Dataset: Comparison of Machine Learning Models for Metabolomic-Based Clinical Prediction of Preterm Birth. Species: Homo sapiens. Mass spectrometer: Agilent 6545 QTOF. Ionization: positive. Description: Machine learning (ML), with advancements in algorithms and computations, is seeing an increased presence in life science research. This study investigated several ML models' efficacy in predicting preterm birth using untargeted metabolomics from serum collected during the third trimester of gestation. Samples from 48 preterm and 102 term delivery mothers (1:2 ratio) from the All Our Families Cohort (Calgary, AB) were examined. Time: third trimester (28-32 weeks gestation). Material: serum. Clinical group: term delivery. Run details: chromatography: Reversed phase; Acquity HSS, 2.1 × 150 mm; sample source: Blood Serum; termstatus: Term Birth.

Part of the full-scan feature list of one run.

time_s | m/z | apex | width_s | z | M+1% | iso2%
110 | 233.099 | 6.4e2 | 9 | - | - | -
110 | 293.089 | 1.8e3 | 6 | - | - | -
111 | 141.049 | 1.3e3 | 6 | - | - | -
111 | 252.038 | 1.2e3 | 7 | - | - | -
111 | 89.059 | 6.7e2 | 6 | - | - | -
111 | 189.051 | 1.2e3 | 7 | - | - | -
111 | 170.072 | 7.2e2 | 3 | - | - | -
113 | 168.122 | 1.0e3 | 7 | - | - | -
113 | 97.969 | 6.8e2 | 102 | - | - | -
114 | 143.067 | 2.4e3 | 7 | - | - | -
115 | 217.097 | 1.4e3 | 12 | 1 | 22 | -
115 | 124.544 | 8.1e2 | 11 | - | - | -
115 | 99.033 | 6.6e2 | 9 | - | - | -
115 | 137.998 | 1.6e3 | 6 | - | - | -
115 | 157.047 | 8.7e2 | 7 | - | - | -
116 | 154.084 | 6.7e2 | 8 | - | - | -
116 | 293.146 | 1.5e3 | 6 | - | - | -
116 | 176.127 | 1.3e3 | 7 | - | - | -
116 | 90.091 | 1.9e3 | 11 | - | - | -
116 | 210.073 | 1.5e3 | 7 | - | - | -
117 | 275.109 | 2.9e3 | 9 | 1 | 15 | -
117 | 235.034 | 1.6e3 | 4 | - | - | -
117 | 188.061 | 1.0e3 | 7 | - | - | -
117 | 202.107 | 1.4e3 | 5 | - | - | -
117 | 189.123 | 7.1e2 | 6 | - | - | -
117 | 149.037 | 8.4e2 | 7 | - | - | -
117 | 196.094 | 8.1e2 | 6 | - | - | -
118 | 100.075 | 2.0e3 | 10 | - | - | -
118 | 303.103 | 8.6e2 | 19 | - | - | -
119 | 223.105 | 3.7e3 | 8 | 1 | 10 | -
119 | 184.058 | 1.4e3 | 8 | - | - | -
119 | 147.003 | 3.1e3 | 7 | - | - | -
119 | 141.071 | 2.7e3 | 9 | 1 | 10 | -
119 | 273.093 | 1.2e3 | 18 | - | - | -
119 | 184.094 | 9.4e2 | 10 | - | - | -
119 | 186.082 | 8.6e2 | 7 | - | - | -
119 | 93.010 | 5.5e2 | 8 | - | - | -
119 | 237.084 | 5.3e2 | 6 | - | - | -
119 | 113.523 | 1.8e3 | 7 | - | - | -
119 | 277.058 | 8.3e2 | 7 | - | - | -
120 | 139.033 | 2.5e3 | 8 | - | - | -
120 | 290.092 | 1.2e3 | 7 | 1 | 24 | -
120 | 181.057 | 1.2e3 | 5 | - | - | -
120 | 245.062 | 8.1e2 | 8 | - | - | -
120 | 167.056 | 1.2e3 | 6 | - | - | -
120 | 166.041 | 6.3e2 | 6 | - | - | -
121 | 204.123 | 3.8e3 | 7 | - | - | -
121 | 217.038 | 5.8e2 | 8 | - | - | -
121 | 192.033 | 5.6e2 | 8 | - | - | -
121 | 232.118 | 6.3e2 | 17 | - | - | -
121 | 182.079 | 1.1e3 | 8 | - | - | -
121 | 223.082 | 6.3e2 | 6 | - | - | -
122 | 235.136 | 5.3e2 | 15 | - | - | -
122 | 154.047 | 2.4e3 | 8 | - | - | -
122 | 190.144 | 7.7e2 | 9 | - | - | -
123 | 211.093 | 5.6e2 | 8 | - | - | -
123 | 183.062 | 1.3e3 | 9 | - | - | -
123 | 418.191 | 3.7e3 | 6 | 1 | 17 | -
123 | 247.072 | 7.2e2 | 7 | - | - | -
124 | 239.077 | 1.3e3 | 8 | - | - | -
124 | 88.076 | 5.9e2 | 8 | - | - | -
124 | 201.073 | 1.8e3 | 9 | - | - | -
124 | 253.117 | 9.6e2 | 5 | - | - | -
124 | 162.091 | 1.7e3 | 8 | - | - | -
125 | 83.085 | 9.8e2 | 5 | - | - | -
126 | 195.063 | 6.1e2 | 9 | - | - | -
126 | 181.134 | 5.4e2 | 6 | - | - | -
126 | 61.007 | 1.0e3 | 33 | - | - | -
127 | 262.127 | 1.1e3 | 11 | - | - | -
127 | 188.128 | 7.8e2 | 9 | - | - | -
127 | 159.065 | 8.8e2 | 8 | - | - | -
127 | 180.062 | 6.0e2 | 13 | - | - | -
128 | 141.958 | 3.6e3 | 110 | - | - | -
129 | 122.096 | 1.2e3 | 10 | - | - | -
131 | 198.073 | 1.3e3 | 9 | - | - | -
131 | 215.088 | 2.0e3 | 18 | - | - | -
131 | 122.964 | 8.6e2 | 130 | - | - | -
131 | 166.047 | 7.9e2 | 15 | - | - | -
131 | 216.047 | 5.4e2 | 7 | - | - | -
132 | 191.079 | 1.3e3 | 8 | - | - | -
132 | 187.093 | 1.0e3 | 8 | - | - | -
132 | 305.120 | 5.9e2 | 14 | - | - | -
133 | 289.124 | 1.4e3 | 10 | - | - | -
133 | 90.008 | 5.8e2 | 59 | - | - | -
133 | 227.052 | 2.9e3 | 6 | - | - | -
133 | 101.059 | 9.0e2 | 6 | - | - | -
134 | 98.518 | 1.8e3 | 7 | - | - | -
134 | 186.073 | 5.8e2 | 7 | - | - | -
134 | 171.062 | 4.1e3 | 20 | - | - | -
134 | 299.047 | 1.2e3 | 5 | - | - | -
134 | 136.028 | 9.8e2 | 4 | - | - | -
135 | 277.065 | 1.4e3 | 5 | - | - | -
135 | 212.000 | 7.9e2 | 6 | - | - | -
135 | 124.028 | 3.6e3 | 7 | - | - | -
135 | 99.044 | 3.4e3 | 7 | - | - | -
135 | 139.036 | 3.1e3 | 8 | - | - | -
135 | 263.020 | 5.8e2 | 7 | - | - | -
135 | 247.048 | 3.0e3 | 7 | - | - | -
135 | 210.112 | 9.6e2 | 8 | - | - | -
136 | 267.132 | 6.0e2 | 8 | - | - | -
136 | 240.083 | 1.4e3 | 9 | - | - | -
136 | 162.022 | 7.2e2 | 7 | - | - | -
137 | 167.056 | 1.1e3 | 7 | - | - | -
138 | 98.059 | 7.0e2 | 6 | - | - | -
138 | 204.123 | 1.5e3 | 7 | - | - | -
140 | 68.993 | 2.9e3 | 163 | - | - | -
141 | 143.068 | 2.8e3 | 6 | - | - | -
141 | 247.128 | 1.3e3 | 6 | - | - | -
141 | 180.062 | 8.6e2 | 10 | - | - | -
141 | 228.969 | 7.6e2 | 27 | - | - | -
141 | 158.081 | 7.2e2 | 7 | - | - | -
142 | 152.068 | 1.4e3 | 16 | - | - | -
142 | 142.938 | 6.1e2 | 30 | - | - | -
143 | 164.920 | 7.6e2 | 40 | - | - | -
143 | 149.020 | 1.8e3 | 8 | - | - | -
144 | 127.038 | 7.0e2 | 7 | - | - | -
144 | 177.948 | 5.6e2 | 37 | - | - | -
145 | 228.088 | 1.2e3 | 28 | - | - | -
146 | 157.097 | 3.8e3 | 5 | 1 | 7 | -
146 | 111.091 | 2.3e3 | 5 | - | - | -
146 | 242.099 | 1.2e3 | 11 | - | - | -
146 | 229.104 | 8.3e2 | 13 | - | - | -
147 | 188.127 | 7.8e2 | 12 | - | - | -
148 | 211.094 | 6.2e2 | 6 | - | - | -
148 | 202.143 | 2.1e3 | 7 | - | - | -
149 | 163.034 | 1.4e3 | 6 | - | - | -
149 | 136.075 | 6.9e2 | 7 | - | - | -
149 | 279.100 | 6.4e2 | 9 | - | - | -
150 | 209.092 | 3.6e3 | 7 | 1 | 10 | -
150 | 138.091 | 3.2e3 | 7 | - | - | -
151 | 169.047 | 3.9e3 | 8 | - | - | -
151 | 169.065 | 9.0e2 | 6 | - | - | -
151 | 334.172 | 7.4e2 | 10 | - | - | -
152 | 187.094 | 4.0e3 | 7 | 1 | 10 | -
152 | 275.109 | 3.8e3 | 10 | - | - | -
152 | 215.052 | 1.2e3 | 10 | - | - | -
153 | 257.098 | 8.9e2 | 10 | - | - | -
153 | 226.105 | 8.1e2 | 6 | - | - | -
153 | 305.084 | 7.2e2 | 9 | - | - | -
154 | 167.068 | 1.5e3 | 12 | - | - | -
154 | 122.088 | 1.3e3 | 7 | - | - | -
154 | 172.096 | 1.5e3 | 7 | - | - | -
154 | 324.160 | 1.1e3 | 7 | - | - | -
154 | 287.109 | 6.7e2 | 8 | - | - | -
154 | 296.079 | 6.5e2 | 7 | - | - | -
154 | 280.090 | 6.5e2 | 5 | - | - | -
155 | 91.054 | 2.7e3 | 7 | - | - | -
155 | 77.038 | 2.6e3 | 7 | - | - | -
155 | 93.070 | 1.5e3 | 7 | - | - | -
155 | 118.065 | 9.3e2 | 6 | - | - | -
155 | 119.073 | 8.5e2 | 6 | - | - | -
155 | 250.038 | 8.4e2 | 7 | - | - | -
155 | 243.083 | 4.2e3 | 8 | 1 | 10 | -
155 | 105.070 | 1.2e3 | 7 | - | - | -
156 | 210.049 | 2.3e3 | 7 | - | - | -
156 | 225.123 | 1.3e3 | 13 | - | - | -
156 | 283.164 | 1.3e3 | 8 | - | - | -
156 | 102.046 | 1.2e3 | 7 | - | - | -
156 | 191.079 | 6.0e2 | 9 | - | - | -
156 | 87.080 | 1.0e3 | 6 | - | - | -
156 | 259.114 | 5.7e2 | 8 | - | - | -
157 | 282.118 | 1.6e3 | 4 | - | - | -
157 | 471.229 | 8.5e2 | 7 | - | - | -
157 | 105.044 | 5.5e2 | 8 | - | - | -
157 | 92.536 | 1.1e3 | 5 | - | - | -
157 | 328.137 | 2.2e3 | 18 | - | - | -
157 | 189.043 | 2.0e3 | 6 | - | - | -
157 | 279.130 | 7.6e2 | 6 | - | - | -
158 | 118.046 | 1.0e3 | 7 | - | - | -
158 | 265.153 | 6.7e2 | 6 | - | - | -
158 | 211.057 | 1.3e3 | 14 | - | - | -
159 | 185.078 | 3.6e3 | 11 | 1 | 9 | -
159 | 306.149 | 1.2e3 | 17 | - | - | -
159 | 175.108 | 1.3e3 | 8 | - | - | -
160 | 310.127 | 8.0e2 | 15 | - | - | -
160 | 90.028 | 5.5e2 | 6 | - | - | -
161 | 159.065 | 9.9e2 | 7 | - | - | -
161 | 203.052 | 1.7e3 | 7 | - | - | -
161 | 173.080 | 2.0e3 | 10 | - | - | -
162 | 115.023 | 5.5e2 | 4 | - | - | -
163 | 90.091 | 2.7e3 | 8 | - | - | -
163 | 285.177 | 1.9e3 | 6 | - | - | -
163 | 204.123 | 2.7e3 | 6 | 1 | 11 | -
164 | 114.091 | 1.8e3 | 8 | - | - | -
164 | 125.071 | 3.9e3 | 5 | - | - | -
164 | 133.105 | 1.4e3 | 8 | - | - | -
164 | 261.058 | 9.9e2 | 6 | - | - | -
165 | 239.077 | 5.5e2 | 6 | - | - | -
166 | 187.093 | 1.4e3 | 5 | - | - | -
167 | 193.046 | 7.3e2 | 8 | - | - | -
167 | 180.101 | 9.9e2 | 5 | - | - | -
167 | 186.073 | 7.6e2 | 5 | - | - | -
167 | 139.075 | 5.5e2 | 5 | - | - | -
168 | 231.083 | 1.8e3 | 9 | - | - | -
168 | 233.099 | 9.2e2 | 34 | - | - | -
168 | 326.242 | 7.2e2 | 5 | - | - | -
168 | 261.120 | 1.8e3 | 11 | - | - | -
168 | 125.060 | 9.8e2 | 3 | - | - | -
169 | 205.044 | 2.3e3 | 5 | - | - | -
169 | 120.531 | 8.9e2 | 5 | - | - | -
169 | 146.041 | 6.9e2 | 6 | - | - | -
169 | 158.003 | 1.1e3 | 134 | - | - | -
169 | 319.098 | 8.8e2 | 6 | - | - | -
169 | 193.094 | 5.4e2 | 9 | - | - | -
170 | 295.126 | 6.4e2 | 10 | - | - | -
170 | 168.063 | 3.9e3 | 5 | 1 | 7 | -
170 | 132.003 | 3.4e3 | 169 | - | - | -
170 | 224.126 | 1.3e3 | 6 | - | - | -
171 | 185.041 | 1.0e3 | 6 | - | - | -
171 | 239.088 | 5.5e2 | 7 | - | - | -
171 | 307.161 | 1.1e3 | 5 | - | - | -
171 | 84.960 | 1.8e3 | 164 | - | - | -
172 | 334.172 | 1.6e3 | 6 | - | - | -
172 | 216.123 | 9.8e2 | 4 | - | - | -
172 | 321.141 | 2.6e3 | 6 | 1 | 18 | -
172 | 181.094 | 1.4e3 | 14 | - | - | -
172 | 299.159 | 9.8e2 | 6 | - | - | -
172 | 81.520 | 9.4e2 | 20 | - | - | -
173 | 147.053 | 4.3e3 | 7 | 1 | 7 | -
173 | 240.084 | 7.2e2 | 7 | - | - | -
173 | 221.089 | 5.4e2 | 24 | - | - | -
173 | 320.157 | 2.6e3 | 5 | - | - | -
173 | 182.078 | 1.1e3 | 6 | - | - | -
173 | 218.174 | 9.9e2 | 4 | - | - | -
173 | 224.089 | 9.7e2 | 7 | - | - | -
173 | 215.088 | 2.7e3 | 5 | - | - | -
173 | 123.091 | 8.4e2 | 29 | - | - | -
174 | 207.087 | 3.5e3 | 5 | - | - | -
174 | 171.062 | 2.6e3 | 4 | - | - | -
174 | 284.111 | 5.8e2 | 8 | - | - | -
174 | 197.078 | 3.0e3 | 5 | - | - | -
174 | 201.073 | 2.0e3 | 5 | - | - | -
174 | 170.078 | 1.2e3 | 6 | - | - | -
174 | 130.065 | 7.0e2 | 12 | - | - | -
174 | 277.122 | 5.9e2 | 10 | - | - | -
174 | 167.067 | 2.8e3 | 5 | - | - | -
174 | 208.093 | 9.5e2 | 5 | - | - | -
174 | 206.102 | 8.0e2 | 3 | - | - | -
175 | 152.107 | 6.7e2 | 4 | - | - | -
175 | 228.084 | 1.3e3 | 4 | - | - | -
175 | 226.105 | 9.0e2 | 9 | - | - | -
175 | 319.138 | 7.0e2 | 5 | - | - | -
176 | 302.146 | 1.2e3 | 5 | - | - | -
176 | 255.083 | 1.7e3 | 9 | - | - | -
176 | 222.078 | 8.5e2 | 4 | - | - | -
177 | 259.076 | 6.5e2 | 6 | - | - | -
178 | 184.169 | 2.1e3 | 5 | - | - | -
178 | 102.091 | 5.5e2 | 5 | - | - | -
178 | 219.053 | 1.0e3 | 5 | - | - | -
178 | 117.540 | 8.2e2 | 4 | - | - | -
179 | 233.076 | 1.3e3 | 4 | - | - | -
179 | 296.064 | 8.5e2 | 4 | - | - | -
179 | 212.148 | 6.8e2 | 4 | - | - | -
179 | 164.068 | 1.4e3 | 5 | - | - | -
179 | 181.047 | 1.6e3 | 6 | - | - | -
179 | 116.071 | 1.3e3 | 5 | - | - | -
179 | 156.102 | 6.3e2 | 5 | - | - | -
180 | 138.053 | 1.8e3 | 5 | - | - | -
180 | 264.613 | 6.5e2 | 5 | - | - | -
180 | 180.063 | 1.4e3 | 15 | - | - | -
180 | 379.710 | 3.0e3 | 3 | 2 | 39 | -
180 | 273.093 | 1.4e3 | 5 | - | - | -
181 | 212.127 | 7.0e2 | 10 | - | - | -
181 | 395.177 | 5.9e2 | 9 | - | - | -
181 | 228.120 | 8.2e2 | 4 | - | - | -
182 | 231.083 | 3.0e3 | 4 | - | - | -
182 | 195.063 | 1.9e3 | 6 | - | - | -
182 | 223.106 | 9.3e2 | 4 | - | - | -
182 | 437.310 | 1.1e3 | 4 | - | - | -
182 | 223.056 | 6.7e2 | 8 | - | - | -
182 | 121.520 | 6.1e2 | 4 | - | - | -
182 | 249.064 | 7.9e2 | 4 | - | - | -
182 | 244.128 | 5.4e2 | 4 | - | - | -
183 | 289.124 | 1.3e3 | 5 | - | - | -
183 | 178.123 | 6.8e2 | 18 | - | - | -
183 | 147.030 | 1.1e3 | 51 | - | - | -
183 | 214.143 | 1.1e3 | 4 | - | - | -
183 | 203.088 | 1.0e3 | 8 | - | - | -
184 | 167.068 | 2.2e3 | 6 | - | - | -
184 | 249.159 | 1.4e3 | 5 | - | - | -
184 | 218.137 | 1.0e3 | 4 | - | - | -
184 | 231.119 | 9.3e2 | 4 | - | - | -
184 | 291.130 | 7.0e2 | 7 | - | - | -
184 | 145.035 | 5.9e2 | 147 | - | - | -
185 | 168.063 | 4.1e3 | 5 | - | - | -
185 | 238.107 | 1.4e3 | 5 | - | - | -
185 | 225.109 | 9.5e2 | 7 | - | - | -
185 | 104.008 | 6.8e2 | 88 | - | - | -
185 | 171.099 | 2.6e3 | 4 | - | - | -
185 | 176.073 | 1.4e3 | 5 | - | - | -
185 | 170.081 | 1.1e3 | 11 | - | - | -
185 | 254.136 | 5.5e2 | 5 | - | - | -
186 | 151.039 | 3.2e3 | 4 | 2 | 17 | -
186 | 170.117 | 1.9e3 | 3 | - | - | -
186 | 279.130 | 1.7e3 | 4 | - | - | -
186 | 293.146 | 1.2e3 | 3 | - | - | -
186 | 138.512 | 7.7e2 | 3 | - | - | -
186 | 334.111 | 5.4e2 | 3 | - | - | -
186 | 257.098 | 3.8e3 | 5 | 1 | 16 | -
186 | 140.068 | 3.7e3 | 6 | - | - | -
186 | 130.526 | 3.5e3 | 4 | - | - | -
186 | 110.013 | 1.9e3 | 4 | - | - | -
186 | 156.037 | 1.6e3 | 4 | - | - | -
186 | 337.172 | 1.3e3 | 4 | - | - | -
186 | 339.027 | 9.8e2 | 3 | - | - | -
186 | 225.036 | 8.8e2 | 3 | - | - | -
186 | 451.103 | 8.1e2 | 3 | - | - | -
186 | 254.099 | 7.8e2 | 6 | - | - | -
186 | 107.967 | 7.8e2 | 4 | - | - | -
186 | 163.034 | 7.5e2 | 7 | - | - | -
186 | 200.045 | 6.7e2 | 2 | - | - | -
186 | 351.151 | 6.7e2 | 4 | - | - | -
186 | 348.187 | 6.5e2 | 3 | - | - | -
186 | 203.053 | 6.1e2 | 4 | - | - | -
186 | 90.976 | 6.0e2 | 5 | - | - | -
186 | 229.069 | 3.9e3 | 6 | 1 | 10 | -
186 | 185.078 | 3.4e3 | 5 | - | - | -
186 | 265.023 | 1.1e3 | 4 | - | - | -
186 | 227.052 | 1.0e3 | 5 | - | - | -
186 | 247.128 | 9.4e2 | 4 | - | - | -
186 | 288.030 | 9.3e2 | 3 | - | - | -
186 | 343.097 | 7.7e2 | 2 | - | - | -
186 | 320.164 | 7.2e2 | 15 | - | - | -
186 | 169.096 | 6.2e2 | 4 | - | - | -
187 | 239.088 | 1.4e3 | 4 | - | - | -
187 | 144.101 | 9.3e2 | 6 | - | - | -
187 | 189.074 | 5.9e2 | 6 | - | - | -
187 | 276.143 | 5.4e2 | 4 | - | - | -
187 | 201.073 | 3.1e3 | 6 | - | - | -
187 | 387.198 | 6.1e2 | 6 | - | - | -
187 | 235.105 | 5.8e2 | 5 | - | - | -
187 | 465.245 | 5.4e2 | 4 | - | - | -
187 | 261.120 | 3.2e3 | 14 | - | - | -
187 | 184.094 | 1.1e3 | 7 | - | - | -
187 | 345.114 | 6.0e2 | 5 | - | - | -
187 | 279.169 | 6.0e2 | 4 | - | - | -
188 | 319.162 | 3.7e3 | 15 | - | - | -
188 | 201.110 | 1.7e3 | 5 | - | - | -
188 | 186.112 | 6.4e2 | 4 | - | - | -
188 | 194.117 | 6.5e2 | 12 | - | - | -
189 | 319.135 | 1.1e3 | 6 | - | - | -
189 | 194.079 | 1.1e3 | 6 | - | - | -
189 | 107.541 | 9.0e2 | 5 | - | - | -
189 | 200.127 | 8.2e2 | 3 | - | - | -
189 | 253.051 | 6.0e2 | 2 | - | - | -
190 | 219.053 | 3.1e3 | 5 | 1 | 13 | -
190 | 251.055 | 1.5e3 | 3 | - | - | -
190 | 277.123 | 8.0e2 | 13 | - | - | -
190 | 282.130 | 8.0e2 | 5 | - | - | -
190 | 133.051 | 7.3e2 | 4 | - | - | -
190 | 87.028 | 1.3e3 | 3 | - | - | -
190 | 183.063 | 3.0e3 | 7 | - | - | -
190 | 212.093 | 8.2e2 | 12 | - | - | -
190 | 280.078 | 7.8e2 | 5 | - | - | -
190 | 144.080 | 7.1e2 | 5 | - | - | -
191 | 224.089 | 2.3e3 | 8 | - | - | -
191 | 204.159 | 1.6e3 | 3 | - | - | -
191 | 173.080 | 1.3e3 | 6 | - | - | -
191 | 225.122 | 6.4e2 | 2 | - | - | -
191 | 471.229 | 6.1e2 | 4 | - | - | -
191 | 195.110 | 2.3e3 | 4 | - | - | -
191 | 242.100 | 1.4e3 | 5 | - | - | -
191 | 224.128 | 1.1e3 | 4 | - | - | -
191 | 315.104 | 6.5e2 | 10 | - | - | -
192 | 210.074 | 6.0e2 | 17 | - | - | -
192 | 300.133 | 8.0e2 | 4 | - | - | -
193 | 287.109 | 3.9e3 | 4 | 1 | 12 | -
193 | 168.099 | 1.6e3 | 5 | - | - | -
193 | 193.083 | 1.0e3 | 5 | - | - | -
193 | 183.099 | 5.6e2 | 4 | - | - | -
193 | 185.128 | 2.6e3 | 3 | - | - | -
193 | 146.117 | 1.7e3 | 3 | - | - | -
193 | 100.112 | 6.8e2 | 4 | - | - | -
193 | 125.986 | 3.4e3 | 174 | - | - | -
193 | 247.115 | 2.2e3 | 5 | - | - | -
193 | 208.094 | 2.1e3 | 10 | - | - | -
193 | 126.054 | 1.4e3 | 4 | - | - | -
193 | 258.206 | 7.0e2 | 6 | - | - | -
194 | 108.044 | 8.3e2 | 4 | - | - | -
194 | 221.089 | 1.9e3 | 5 | - | - | -
194 | 227.052 | 8.2e2 | 5 | - | - | -
194 | 111.043 | 5.6e2 | 6 | - | - | -
194 | 303.104 | 7.0e2 | 8 | - | - | -
195 | 334.172 | 8.3e2 | 5 | - | - | -
195 | 90.008 | 5.9e2 | 48 | - | - | -
195 | 165.052 | 9.3e2 | 5 | - | - | -
195 | 190.143 | 6.9e2 | 4 | - | - | -
195 | 214.143 | 3.0e3 | 3 | 1 | 21 | -
195 | 143.070 | 1.7e3 | 3 | - | - | -
196 | 253.067 | 6.8e2 | 4 | - | - | -
196 | 180.063 | 9.2e2 | 6 | - | - | -
196 | 290.147 | 6.5e2 | 4 | - | - | -
196 | 165.112 | 2.4e3 | 4 | - | - | -
196 | 249.064 | 1.3e3 | 4 | - | - | -
196 | 102.033 | 8.9e2 | 3 | - | - | -
197 | 201.073 | 3.3e3 | 6 | - | - | -
197 | 276.143 | 2.2e3 | 5 | 1 | 19 | -
197 | 175.034 | 1.7e3 | 5 | - | - | -
197 | 140.143 | 9.0e2 | 3 | - | - | -
197 | 200.096 | 7.5e2 | 10 | - | - | -
